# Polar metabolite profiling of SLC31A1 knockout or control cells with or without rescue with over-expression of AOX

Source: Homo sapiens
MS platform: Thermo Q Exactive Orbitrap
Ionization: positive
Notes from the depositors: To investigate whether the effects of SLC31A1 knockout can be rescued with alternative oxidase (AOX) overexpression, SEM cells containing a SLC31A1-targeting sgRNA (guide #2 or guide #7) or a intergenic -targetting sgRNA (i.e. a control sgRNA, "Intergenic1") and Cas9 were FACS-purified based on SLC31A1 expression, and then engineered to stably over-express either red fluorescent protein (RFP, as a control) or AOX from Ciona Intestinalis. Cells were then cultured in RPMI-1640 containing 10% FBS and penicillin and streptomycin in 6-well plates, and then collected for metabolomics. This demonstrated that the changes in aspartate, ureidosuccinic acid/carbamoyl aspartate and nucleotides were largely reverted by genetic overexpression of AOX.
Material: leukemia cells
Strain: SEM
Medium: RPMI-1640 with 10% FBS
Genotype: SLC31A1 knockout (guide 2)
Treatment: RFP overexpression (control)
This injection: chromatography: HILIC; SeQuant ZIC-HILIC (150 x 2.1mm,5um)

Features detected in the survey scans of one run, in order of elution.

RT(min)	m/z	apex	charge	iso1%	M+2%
5.51	681.476	2.8e4	-	-	-
5.53	106.086	1.1e5	-	-	-
5.53	118.081	1.1e5	-	-	-
5.53	452.321	6.3e4	-	-	-
5.53	246.170	5.4e4	-	-	-
5.53	209.044	4.6e4	-	-	-
5.53	187.181	3.9e4	-	-	-
5.53	156.102	2.8e4	-	-	-
5.53	154.086	2.7e4	-	-	-
5.53	461.206	2.6e4	-	-	-
5.53	344.116	2.6e4	-	-	-
5.53	152.057	2.5e4	-	-	-
5.56	130.061	1.2e5	-	-	-
5.56	132.097	1.0e5	-	-	-
5.56	157.049	5.8e4	-	-	-
5.56	417.019	5.7e4	-	-	-
5.56	198.185	4.5e4	-	-	-
5.58	203.055	7.6e4	-	-	-
5.58	141.123	4.4e4	-	-	-
5.58	90.547	3.6e4	-	-	-
5.58	186.149	3.2e4	-	-	-
5.58	185.045	2.9e4	-	-	-
5.58	482.404	2.7e4	-	-	-
5.61	305.102	8.5e4	-	-	-
5.61	127.073	8.3e4	-	-	-
5.61	221.092	8.2e4	-	-	-
5.61	206.066	7.4e4	-	-	-
5.61	120.061	6.6e4	-	-	-
5.61	329.086	5.2e4	-	-	-
5.61	175.090	4.6e4	-	-	-
5.61	134.109	4.1e4	-	-	-
5.61	136.039	4.0e4	-	-	-
5.61	245.194	3.9e4	-	-	-
5.61	263.070	3.7e4	-	-	-
5.61	103.955	3.1e4	-	-	-
5.61	156.029	2.8e4	-	-	-
5.61	272.186	2.4e4	-	-	-
5.63	132.066	3.2e5	-	-	-
5.63	176.139	3.2e5	-	-	-
5.63	162.076	2.2e5	-	-	-
5.63	131.081	1.4e5	-	-	-
5.63	347.096	9.0e4	-	-	-
5.63	136.022	6.7e4	-	-	-
5.63	300.064	4.3e4	-	-	-
5.63	313.175	4.2e4	-	-	-
5.63	284.041	3.6e4	-	-	-
5.63	159.113	3.6e4	-	-	-
5.63	100.076	3.3e4	-	-	-
5.63	169.086	2.7e4	-	-	-
5.65	289.091	2.1e5	-	-	-
5.65	119.083	6.5e4	-	-	-
5.65	371.314	5.7e4	-	-	-
5.65	150.027	4.9e4	-	-	-
5.65	601.999	4.3e4	-	-	-
5.65	139.112	3.9e4	-	-	-
5.65	277.200	3.6e4	-	-	-
5.65	73.065	3.4e4	-	-	-
5.65	168.123	3.2e4	-	-	-
5.65	147.055	3.1e4	-	-	-
5.65	184.108	2.9e4	-	-	-
5.65	146.045	2.7e4	-	-	-
5.68	306.098	2.9e5	1	12	-
5.68	118.091	1.4e5	-	-	-
5.68	118.083	1.3e5	-	-	-
5.68	138.122	5.9e4	-	-	-
5.70	197.092	9.5e4	-	-	-
5.70	560.043	9.4e4	-	-	-
5.70	217.071	7.5e4	-	-	-
5.70	118.052	6.1e4	-	-	-
5.70	227.212	4.7e4	-	-	-
5.70	203.175	3.8e4	-	-	-
5.70	457.303	3.7e4	-	-	-
5.70	120.056	3.5e4	-	-	-
5.70	155.107	3.4e4	-	-	-
5.70	184.097	3.3e4	-	-	-
5.70	681.476	3.3e4	-	-	-
5.70	691.989	3.2e4	-	-	-
5.70	75.055	3.2e4	-	-	-
5.70	403.304	2.9e4	-	-	-
5.70	151.087	2.8e4	-	-	-
5.70	74.086	2.5e4	-	-	-
5.73	186.095	2.2e5	-	-	-
5.73	180.146	1.1e5	-	-	-
5.73	466.906	8.2e4	-	-	-
5.73	113.071	6.5e4	-	-	-
5.73	288.088	5.8e4	-	-	-
5.73	311.179	5.5e4	-	-	-
5.73	203.082	4.7e4	-	-	-
5.73	210.061	4.6e4	-	-	-
5.73	164.067	4.4e4	-	-	-
5.73	319.081	3.9e4	-	-	-
5.73	142.123	3.7e4	-	-	-
5.73	144.175	3.7e4	-	-	-
5.73	137.112	2.9e4	-	-	-
5.73	215.102	2.7e4	-	-	-
5.75	127.039	1.8e5	-	-	-
5.75	477.949	9.0e4	-	-	-
5.75	315.118	8.2e4	-	-	-
5.75	85.028	6.1e4	-	-	-
5.75	451.935	4.9e4	-	-	-
5.75	567.061	4.8e4	-	-	-
5.75	154.074	4.4e4	-	-	-
5.75	157.170	4.0e4	-	-	-
5.75	90.547	4.0e4	-	-	-
5.75	577.005	3.9e4	-	-	-
5.75	153.091	3.5e4	-	-	-
5.75	438.377	3.2e4	-	-	-
5.75	136.112	3.0e4	-	-	-
5.78	319.065	1.2e5	-	-	-
5.78	390.119	1.2e5	-	-	-
5.78	236.113	3.6e4	-	-	-
5.78	169.061	3.3e4	-	-	-
5.80	320.077	1.3e5	-	-	-
5.80	225.087	9.5e4	-	-	-
5.80	275.070	5.8e4	-	-	-
5.80	240.142	5.3e4	-	-	-
5.80	198.043	5.1e4	-	-	-
5.80	205.082	4.6e4	-	-	-
5.80	135.055	2.9e4	-	-	-
5.83	130.159	3.3e5	1	11	-
5.83	450.932	2.7e5	-	-	-
5.83	549.014	1.4e5	-	-	-
5.83	102.051	8.9e4	-	-	-
5.83	202.090	3.5e4	-	-	-
5.83	846.896	3.5e4	-	-	-
5.83	392.118	3.0e4	-	-	-
5.85	72.044	3.3e5	-	-	-
5.85	160.060	1.6e5	-	-	-
5.85	120.061	1.2e5	-	-	-
5.85	134.118	1.0e5	-	-	-
5.85	190.071	9.8e4	-	-	-
5.85	253.082	6.5e4	-	-	-
5.85	192.138	5.0e4	-	-	-
5.85	331.113	3.6e4	-	-	-
5.85	302.067	3.5e4	-	-	-
5.85	312.114	3.2e4	-	-	-
5.85	326.253	3.2e4	-	-	-
5.85	245.194	3.0e4	-	-	-
5.85	389.123	2.8e4	-	-	-
5.88	232.154	1.6e5	-	-	-
5.88	120.062	8.5e4	-	-	-
5.88	721.502	5.2e4	-	-	-
5.88	318.117	4.7e4	-	-	-
5.88	120.100	4.5e4	-	-	-
5.88	268.104	4.5e4	-	-	-
5.88	247.109	4.0e4	-	-	-
5.88	235.081	3.9e4	-	-	-
5.88	416.100	3.3e4	-	-	-
5.88	164.092	2.9e4	-	-	-
5.90	102.051	1.1e5	-	-	-
5.90	180.032	4.4e4	-	-	-
5.90	178.035	3.4e4	-	-	-
5.90	187.108	3.1e4	-	-	-
5.92	132.066	3.3e5	-	-	-
5.92	270.120	8.8e4	-	-	-
5.92	174.112	4.3e4	-	-	-
5.92	90.547	3.7e4	-	-	-
5.92	284.041	3.5e4	-	-	-
5.92	227.139	2.9e4	-	-	-
5.92	159.157	2.9e4	-	-	-
5.95	102.027	6.5e4	-	-	-
5.95	113.023	5.2e4	-	-	-
5.97	120.070	1.1e5	-	-	-
5.97	138.055	7.6e4	-	-	-
5.97	103.052	6.5e4	-	-	-
5.97	159.092	6.1e4	-	-	-
5.97	150.056	6.1e4	-	-	-
5.97	237.196	4.3e4	-	-	-
5.97	222.117	3.7e4	-	-	-
5.97	277.200	3.7e4	-	-	-
5.97	518.034	3.6e4	-	-	-
5.97	172.097	3.5e4	-	-	-
5.97	300.201	3.2e4	-	-	-
5.97	578.000	2.7e4	-	-	-
6.00	74.060	1.7e5	-	-	-
6.00	576.002	1.2e5	-	-	-
6.00	517.040	9.0e4	-	-	-
6.00	135.028	7.3e4	-	-	-
6.00	121.063	6.4e4	-	-	-
6.00	102.082	6.0e4	-	-	-
6.00	185.165	5.1e4	-	-	-
6.00	200.165	4.2e4	-	-	-
6.02	158.068	3.5e5	-	-	-
6.02	550.006	7.8e4	-	-	-
6.02	146.060	7.5e4	-	-	-
6.02	144.081	5.3e4	-	-	-
6.02	107.065	4.4e4	-	-	-
6.02	557.991	3.8e4	-	-	-
6.02	841.940	3.6e4	-	-	-
6.02	182.190	3.6e4	-	-	-
6.02	287.087	3.0e4	-	-	-
6.02	73.065	2.9e4	-	-	-
6.02	203.093	2.9e4	-	-	-
6.02	286.248	2.8e4	-	-	-
6.02	337.104	2.6e4	-	-	-
6.02	319.019	2.5e4	-	-	-
6.05	137.045	1.2e5	-	-	-
6.05	122.070	1.0e5	-	-	-
6.05	272.135	8.1e4	-	-	-
6.05	498.027	5.2e4	-	-	-
